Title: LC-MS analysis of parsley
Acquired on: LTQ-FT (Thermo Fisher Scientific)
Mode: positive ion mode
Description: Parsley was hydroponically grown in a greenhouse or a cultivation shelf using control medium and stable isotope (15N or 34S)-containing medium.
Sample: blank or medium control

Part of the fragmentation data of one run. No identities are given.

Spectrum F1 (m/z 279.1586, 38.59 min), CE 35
       m/z  abundance
=====================
  149.0428         34
  166.9964          5
  201.1689          4
  204.7643        100
  221.2444          5
  233.0215          3
  243.3004          4
  261.1373         19

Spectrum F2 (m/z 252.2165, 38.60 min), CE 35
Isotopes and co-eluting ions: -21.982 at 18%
       m/z  abundance
=====================
  151.1019          3
  178.0616          2
  182.1373          3
  192.9756          2
  207.0399        100
  211.0555         15
  229.1006          2
  234.0616          6
  235.1070          3
  237.0513          2

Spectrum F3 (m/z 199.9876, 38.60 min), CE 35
       m/z  abundance
=====================
   82.9435          2
   84.0124          2
  111.1045          3
  158.9618        100
  176.9197          2
  181.0831          3
  182.1274          6

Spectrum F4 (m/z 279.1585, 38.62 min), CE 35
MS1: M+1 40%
       m/z  abundance
=====================
  149.0051         37
  166.9500         12
  204.2523          9
  204.9066        100
  219.0395          2
  221.1449          4
  223.1856          5
  233.0229          3
  234.0632          2
  238.0893          3
  243.1783          4
  261.1373         18

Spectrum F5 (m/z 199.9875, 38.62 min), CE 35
       m/z  abundance
=====================
   83.0216          3
   98.0657          4
   99.9255          3
  111.0889          3
  158.9052        100
  181.0872          3
  182.0300          4

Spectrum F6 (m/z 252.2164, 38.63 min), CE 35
       m/z  abundance
=====================
  116.9522          3
  132.8846          2
  150.9558          3
  207.0015        100
  210.8768         19
  228.9725          4
  230.0505          2
  233.8300          6

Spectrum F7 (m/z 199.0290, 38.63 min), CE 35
       m/z  abundance
=====================
   68.9659         63
   71.9120         17
   78.9601         21
   80.9250         49
   83.0082         99
   85.9633         22
   93.0125         58
   95.0444         52
   96.9694        100
  100.0178         38
  106.9751         66
  110.9947         62
  114.0362         42
  120.9539         57
  125.0573         25
  128.1416         30
  135.1285         19
  139.0181         19
  157.9579         76
  163.0704         20
  180.1621         24
  181.0915         54

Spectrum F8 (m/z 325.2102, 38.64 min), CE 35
       m/z  abundance
=====================
  213.1440          3
  268.3127         45
  269.1895        100
  307.0459          3

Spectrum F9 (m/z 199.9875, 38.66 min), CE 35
       m/z  abundance
=====================
   96.9366          3
  110.9763          2
  158.8209        100
  181.1000          3
  182.0074          4

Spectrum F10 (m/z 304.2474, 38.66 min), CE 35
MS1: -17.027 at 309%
       m/z  abundance
=====================
  115.8601          4
  140.1845          2
  168.8144          5
  170.1238          4
  183.1347         39
  188.0809          2
  199.1754          4
  206.1888          3
  219.1764          7
  226.8299          5
  230.0527          3
  241.0417        100
  248.2635          9
  255.7833          3
  259.0016         50
  262.9462         53
  263.9404         17
  269.1856          4
  272.2237          3
  273.8773          4
  286.0807         52
  287.1093         52

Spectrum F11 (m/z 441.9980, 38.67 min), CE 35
       m/z  abundance
=====================
  282.1807         23
  299.1579         26
  305.2229         22
  312.3591         27
  327.9561         26
  367.8911         60
  379.3577         26
  386.0118         22
  396.1656        100
  400.1401         19
  401.1047         19
  406.3853         42
  423.0077         29
  424.0094         84
  425.9082         25

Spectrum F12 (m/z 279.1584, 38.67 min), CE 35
       m/z  abundance
=====================
  149.0610         35
  166.8797          6
  204.8020        100
  221.0096          5
  233.1413          3
  261.1359         20
